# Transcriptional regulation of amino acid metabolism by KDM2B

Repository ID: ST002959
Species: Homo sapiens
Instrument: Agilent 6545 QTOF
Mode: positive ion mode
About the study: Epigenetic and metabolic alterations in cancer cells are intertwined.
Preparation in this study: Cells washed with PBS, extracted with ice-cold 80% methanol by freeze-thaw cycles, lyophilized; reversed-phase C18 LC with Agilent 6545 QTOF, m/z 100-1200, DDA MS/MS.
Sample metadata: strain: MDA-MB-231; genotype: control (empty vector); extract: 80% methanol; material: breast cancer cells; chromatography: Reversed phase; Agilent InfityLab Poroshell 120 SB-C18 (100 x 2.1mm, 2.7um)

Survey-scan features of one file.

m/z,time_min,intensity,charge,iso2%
355.174,13.36,2.0e5,-,-
427.267,13.37,1.5e6,2,-
853.526,13.37,5.2e5,1,16
320.206,13.38,2.6e5,-,-
267.195,13.38,1.8e5,-,-
841.481,13.39,5.3e5,1,35
314.304,13.42,7.2e5,-,-
153.127,13.42,4.8e5,1,-
188.164,13.42,3.3e5,-,-
235.169,13.42,3.0e5,-,-
134.996,13.42,2.9e5,-,-
240.195,13.43,4.0e5,-,-
242.211,13.44,4.6e5,-,-
258.169,13.44,2.9e5,-,-
123.080,13.45,3.2e5,-,-
232.190,13.46,2.6e5,-,-
310.200,13.48,1.9e5,-,-
269.174,13.49,1.9e5,-,-
268.153,13.50,3.9e5,-,-
117.102,13.50,3.4e5,-,-
217.122,13.51,1.3e6,1,-
219.137,13.51,8.1e5,1,-
236.164,13.51,6.8e5,-,-
264.195,13.51,3.0e5,-,-
262.180,13.51,2.7e5,-,-
239.175,13.51,1.7e5,-,-
251.127,13.52,9.3e5,1,-
296.185,13.52,3.0e5,-,-
463.294,13.53,5.2e5,2,-
504.233,13.53,5.1e5,1,-
487.207,13.53,5.0e5,1,-
532.265,13.53,1.8e5,1,-
215.164,13.53,1.8e5,-,-
183.137,13.55,9.4e5,1,-
137.132,13.55,4.0e5,-,-
293.174,13.57,2.8e5,-,-
255.122,13.58,2.9e5,-,-
328.211,13.58,2.3e5,-,-
267.195,13.59,3.7e5,-,-
285.205,13.59,3.5e5,-,-
302.232,13.60,5.0e5,-,-
426.276,13.60,4.5e5,2,-
294.227,13.60,2.0e5,-,-
237.111,13.61,2.7e5,-,-
223.169,13.61,1.9e5,-,-
172.152,13.63,4.5e5,-,-
214.089,13.63,4.2e5,-,-
255.242,13.65,1.1e6,-,-
300.325,13.66,9.6e5,1,-
207.138,13.66,7.2e5,1,-
193.122,13.66,3.8e5,-,-
239.200,13.66,3.5e5,-,-
224.164,13.66,2.0e5,-,-
256.238,13.66,1.9e5,-,-
349.106,13.67,2.6e5,1,-
821.533,13.68,2.8e5,1,-
258.206,13.70,1.3e6,1,-
240.195,13.70,3.8e5,-,-
303.263,13.70,1.9e5,-,-
432.237,13.72,2.8e5,-,-
342.190,13.72,2.7e5,-,-
415.211,13.72,2.3e5,1,-
248.185,13.72,2.1e5,-,-
792.495,13.73,8.3e5,2,-
528.667,13.73,6.9e5,3,-
231.158,13.73,2.1e5,-,-
460.268,13.73,2.0e5,1,-
191.142,13.74,1.4e6,1,-
785.490,13.74,6.5e5,2,-
523.994,13.74,2.6e5,3,-
246.148,13.75,1.3e6,1,-
201.127,13.75,4.1e5,-,-
291.206,13.75,2.4e5,-,-
340.247,13.75,2.2e5,-,-
334.221,13.77,1.1e6,1,-
312.216,13.77,8.8e5,1,-
317.195,13.77,6.6e5,-,-
166.985,13.78,3.8e5,-,-
245.193,13.79,2.2e5,-,-
537.217,13.82,2.2e5,1,-
513.992,13.82,2.2e5,3,-
925.584,13.84,4.5e5,1,24
193.122,13.84,4.4e5,-,-
107.049,13.84,3.4e5,-,-
235.169,13.84,3.1e5,-,-
770.482,13.84,2.4e5,2,-
254.174,13.85,1.1e6,-,-
352.080,13.85,3.6e5,1,-
318.280,13.85,3.4e5,1,-
205.122,13.85,2.8e5,-,-
310.200,13.85,2.1e5,-,-
282.169,13.86,9.7e5,-,-
225.090,13.86,6.1e5,-,-
443.112,13.87,1.8e5,1,-
243.195,13.88,3.5e5,-,-
229.179,13.88,3.4e5,-,-
478.206,13.88,3.0e5,1,-
283.263,13.88,2.5e5,-,-
242.211,13.89,2.2e5,-,-
346.128,13.89,2.1e5,1,-
197.153,13.90,4.8e5,-,-
151.148,13.90,4.6e5,-,-
127.111,13.90,2.0e5,-,-
255.242,13.92,1.4e6,1,-
272.257,13.92,5.2e5,1,-
235.132,13.92,4.3e5,-,-
284.185,13.92,3.9e5,-,-
227.200,13.92,2.5e5,-,-
161.059,13.92,2.4e5,-,-
338.159,13.93,2.6e5,1,-
792.495,13.94,1.3e6,2,-
289.236,13.94,1.8e5,-,-
534.677,13.95,1.9e5,-,-
322.258,13.96,4.1e5,1,-
280.187,13.96,3.8e5,-,-
277.200,13.97,8.6e5,1,-
533.324,13.97,5.0e5,1,-
318.226,13.97,2.1e5,-,-
785.490,13.99,1.3e6,2,-
523.994,13.99,6.3e5,3,-
285.205,13.99,4.4e5,-,-
249.148,13.99,2.4e5,-,-
246.206,13.99,2.4e5,-,-
217.121,13.99,2.3e5,-,-
271.190,14.00,2.7e5,-,-
312.180,14.00,2.5e5,-,-
288.289,14.01,8.2e5,-,-
153.091,14.01,1.8e5,-,-
183.174,14.03,1.9e5,-,-
287.268,14.03,1.8e5,-,-
315.122,14.06,1.1e6,1,-
360.180,14.06,6.4e5,1,-
433.330,14.07,2.8e5,-,-
350.279,14.07,1.8e5,-,-
185.164,14.08,1.7e5,-,-
273.206,14.09,1.2e6,-,-
294.206,14.09,8.7e5,1,-
259.190,14.09,6.7e5,-,-
245.174,14.09,6.7e5,-,-
221.117,14.09,6.4e5,1,-
277.179,14.09,4.4e5,-,-
129.127,14.09,3.8e5,-,-
322.237,14.09,2.7e5,1,-
331.119,14.09,2.4e5,-,-
267.156,14.09,1.7e5,-,-
253.179,14.10,3.5e5,-,-
302.196,14.10,2.3e5,-,-
285.289,14.13,6.9e5,1,-
203.142,14.13,1.8e5,-,-
426.132,14.14,6.0e5,1,-
287.140,14.14,5.6e5,-,-
265.179,14.14,4.0e5,1,-
271.274,14.14,3.3e5,-,-
304.166,14.14,3.1e5,-,-
333.217,14.14,2.2e5,-,-
111.117,14.15,4.3e5,-,-
280.187,14.15,2.6e5,-,-
270.261,14.15,1.7e5,-,-
199.169,14.16,8.0e5,-,-
209.153,14.16,6.5e5,1,-
177.054,14.16,4.1e5,-,-
217.179,14.16,3.6e5,-,-
407.112,14.17,1.3e6,1,4
303.263,14.17,1.2e6,-,-
226.179,14.17,1.1e6,-,-
186.221,14.17,4.2e5,-,-
296.185,14.17,2.4e5,-,-
167.106,14.17,2.1e5,-,-
502.279,14.18,1.8e5,1,67
488.301,14.19,6.6e5,1,-
490.279,14.19,6.3e5,1,7
119.086,14.19,6.0e5,1,-
458.233,14.19,5.4e5,1,-
476.245,14.19,5.2e5,1,-
486.265,14.19,3.3e5,1,-
441.207,14.19,1.8e5,-,-
301.284,14.21,6.5e5,-,-
281.137,14.21,3.5e5,-,-
117.091,14.21,2.7e5,-,-
310.200,14.21,1.9e5,-,-
466.175,14.21,1.8e5,-,-
219.174,14.22,1.9e5,-,-
270.315,14.24,1.1e6,1,-
220.145,14.25,2.7e5,-,-
346.309,14.28,4.0e5,1,-
169.122,14.28,2.0e5,-,-
185.164,14.29,1.9e5,-,-
309.091,14.29,1.9e5,1,-
283.274,14.30,1.5e6,1,-
267.195,14.30,1.9e5,-,-
318.299,14.32,1.9e5,1,-
237.184,14.33,2.3e5,-,-
322.164,14.35,2.3e5,-,-
409.281,14.37,8.5e5,1,-
392.253,14.37,8.2e5,1,-
288.195,14.37,2.6e5,-,-
248.185,14.37,1.8e5,-,-
260.185,14.39,1.2e6,1,-
338.232,14.39,3.1e5,1,-
151.148,14.39,2.1e5,-,-
229.143,14.40,3.3e5,-,-
213.184,14.40,3.1e5,-,-
287.221,14.40,2.8e5,-,-
101.096,14.40,2.2e5,-,-
302.196,14.43,5.0e5,1,-
225.195,14.44,1.1e6,-,-
123.047,14.44,2.8e5,-,-
185.153,14.45,6.1e5,-,-
202.180,14.45,3.3e5,-,-
167.143,14.45,2.8e5,-,-
311.232,14.45,2.2e5,-,-
254.211,14.46,4.0e5,-,-
506.202,14.46,3.4e5,1,-
220.205,14.46,3.3e5,-,-
231.137,14.47,3.0e5,-,-
117.102,14.48,3.1e5,-,-
348.143,14.48,2.5e5,-,-
331.116,14.50,2.7e5,-,-
233.153,14.51,2.5e5,-,-
250.179,14.51,2.5e5,-,-
153.127,14.51,2.3e5,-,-
451.010,14.52,2.3e5,1,-
446.031,14.52,1.9e5,-,-
271.226,14.53,5.6e5,-,-
437.031,14.53,5.2e5,1,-
478.264,14.53,5.1e5,1,-
288.289,14.53,4.6e5,-,-
270.261,14.53,3.2e5,-,-
123.080,14.53,3.0e5,-,-
318.226,14.53,2.8e5,-,-
183.174,14.53,2.6e5,-,-
267.267,14.53,1.8e5,-,-
310.200,14.55,1.4e6,1,-
353.222,14.55,3.5e5,1,-
306.162,14.55,3.3e5,-,-
265.179,14.55,2.4e5,-,-
443.112,14.57,3.1e5,1,-
282.206,14.57,3.0e5,-,-
259.190,14.57,3.0e5,-,-
245.174,14.57,2.8e5,-,-
286.236,14.58,4.0e5,-,-
274.273,14.58,3.2e5,-,-
251.163,14.58,1.8e5,-,-
277.109,14.58,1.7e5,-,-
261.179,14.60,1.8e5,-,-
319.295,14.61,1.2e6,1,-
239.211,14.61,3.9e5,1,-
210.185,14.61,2.1e5,-,-
118.123,14.62,2.1e5,-,-
336.104,14.63,5.6e5,1,-
309.205,14.63,4.9e5,-,-
256.226,14.63,2.7e5,-,-
319.078,14.63,2.0e5,1,-
221.153,14.63,2.0e5,-,-
111.080,14.63,1.9e5,-,-
233.189,14.65,1.5e6,1,-
399.122,14.65,3.2e5,1,-
442.279,14.65,1.9e5,1,-
447.914,14.66,7.5e5,1,91
430.887,14.66,7.5e5,1,93
355.149,14.66,5.2e5,1,-
445.916,14.66,4.0e5,-,-
451.908,14.66,2.8e5,-,-
434.881,14.66,2.8e5,-,-
372.176,14.66,1.8e5,-,-
428.891,14.67,4.4e5,-,-
255.195,14.67,2.4e5,-,-
257.210,14.68,1.2e6,-,-
243.195,14.68,1.1e6,-,-
219.195,14.68,4.9e5,-,-
236.221,14.68,3.9e5,-,-
375.300,14.68,2.2e5,-,-
101.096,14.68,2.1e5,-,-
311.232,14.69,6.8e5,1,-
153.127,14.69,3.1e5,-,-
239.164,14.70,6.7e5,1,-
256.190,14.70,2.7e5,-,-
261.167,14.70,2.3e5,-,-
101.060,14.70,2.2e5,-,-
271.132,14.73,1.5e6,1,-
299.221,14.73,3.0e5,-,-
294.206,14.74,1.3e6,1,-
260.221,14.74,6.6e5,-,-
289.085,14.74,3.8e5,-,-
163.133,14.74,2.9e5,-,-
262.201,14.75,1.3e6,1,-
159.112,14.75,1.0e6,1,-
285.205,14.75,4.2e5,-,-
221.117,14.75,3.7e5,-,-
302.232,14.75,3.6e5,1,-
111.117,14.75,3.4e5,-,-
197.190,14.75,2.6e5,-,-
320.243,14.75,2.6e5,-,-
169.122,14.75,2.3e5,-,-
211.169,14.76,8.9e5,1,-
310.200,14.76,5.3e5,-,-
376.269,14.76,4.1e5,1,-
359.242,14.76,2.1e5,-,-
153.091,14.76,2.1e5,-,-
177.007,14.76,1.9e5,-,-
167.106,14.77,1.9e5,-,-
118.086,14.78,2.3e5,-,-
352.221,14.80,8.6e5,-,-
335.195,14.80,8.5e5,1,6
267.195,14.80,4.6e5,1,-
272.257,14.80,2.4e5,-,-
207.138,14.80,2.0e5,-,-
483.143,14.81,1.0e6,1,7
163.976,14.81,6.7e5,-,-
287.221,14.81,4.8e5,-,-
276.216,14.81,4.7e5,-,-
273.205,14.81,1.8e5,-,-
259.190,14.82,2.5e5,-,-
324.216,14.82,2.5e5,-,-
297.241,14.83,3.8e5,1,-
322.200,14.83,2.8e5,-,-
169.085,14.83,2.3e5,-,-
181.158,14.83,2.2e5,-,-
314.268,14.83,1.8e5,-,-
101.096,14.87,1.9e5,-,-
291.195,14.88,2.8e5,-,-
302.138,14.88,2.5e5,-,-
107.052,14.88,2.2e5,-,-
240.214,14.88,1.8e5,-,-
349.106,14.89,1.1e6,1,-
354.284,14.89,6.2e5,1,-
174.988,14.89,3.6e5,-,-
197.153,14.89,2.2e5,-,-
127.111,14.89,2.1e5,-,-
324.307,14.89,1.9e5,-,-
269.210,14.90,3.0e5,-,-
272.221,14.90,2.7e5,-,-
283.274,14.91,6.1e5,1,-
209.153,14.92,4.7e5,1,-
169.122,14.92,2.1e5,-,-
238.143,14.94,2.2e5,-,-
198.185,14.94,2.2e5,-,-
421.127,14.94,2.0e5,1,-
161.096,14.95,1.4e6,1,-
203.106,14.95,1.1e6,1,-
294.205,14.95,1.1e6,-,-
221.117,14.95,7.9e5,1,-
269.258,14.95,4.4e5,-,-
322.237,14.95,2.3e5,1,-
293.174,14.96,3.5e5,-,-
372.135,14.97,9.8e5,1,-
400.166,14.97,2.3e5,-,-
181.038,14.98,7.6e5,-,-
330.262,14.98,6.8e5,-,-
253.179,14.98,2.3e5,1,-
167.106,14.98,2.1e5,-,-
374.159,14.99,1.9e5,-,-
313.236,15.00,5.7e5,-,-
295.226,15.00,5.0e5,-,-
470.274,15.02,1.3e6,1,-
305.173,15.02,1.1e6,1,-
322.200,15.02,7.3e5,1,-
166.985,15.02,6.6e5,-,-
404.264,15.02,5.5e5,1,-
270.242,15.02,5.3e5,-,-
331.267,15.02,2.1e5,-,-
280.187,15.02,2.1e5,-,-
274.236,15.03,3.5e5,-,-
185.164,15.03,2.0e5,-,-
248.184,15.03,1.8e5,-,-
260.221,15.04,5.1e5,-,-
329.152,15.04,4.1e5,-,-
333.118,15.04,2.5e5,-,-
273.148,15.04,1.9e5,-,-
146.974,15.04,1.8e5,-,-
234.161,15.05,1.4e6,-,-
379.118,15.05,1.4e6,1,-
324.252,15.05,1.3e6,1,-
301.177,15.05,7.6e5,-,-
336.104,15.05,3.5e5,1,-
363.146,15.05,2.9e5,-,-
163.133,15.05,2.7e5,-,-
369.091,15.05,2.0e5,-,-
185.153,15.05,2.0e5,-,-
446.437,15.06,3.3e5,-,-
281.247,15.06,2.9e5,-,-
485.122,15.06,1.8e5,-,-
251.200,15.07,1.9e5,-,-
332.119,15.09,1.1e6,-,-
174.127,15.09,6.4e5,-,-
345.226,15.09,3.5e5,-,-
315.092,15.09,2.8e5,-,-
332.278,15.09,2.6e5,-,-
137.132,15.09,2.0e5,-,-
302.304,15.10,1.4e6,1,-
362.253,15.10,4.7e5,-,-
269.210,15.10,3.6e5,-,-
197.189,15.10,2.3e5,-,-
285.241,15.10,2.2e5,-,-
343.153,15.10,2.1e5,-,-
360.180,15.10,1.9e5,1,-
298.081,15.10,1.9e5,-,-
300.289,15.12,2.8e5,1,-
221.153,15.12,1.7e5,-,-
853.225,15.13,5.3e5,1,18
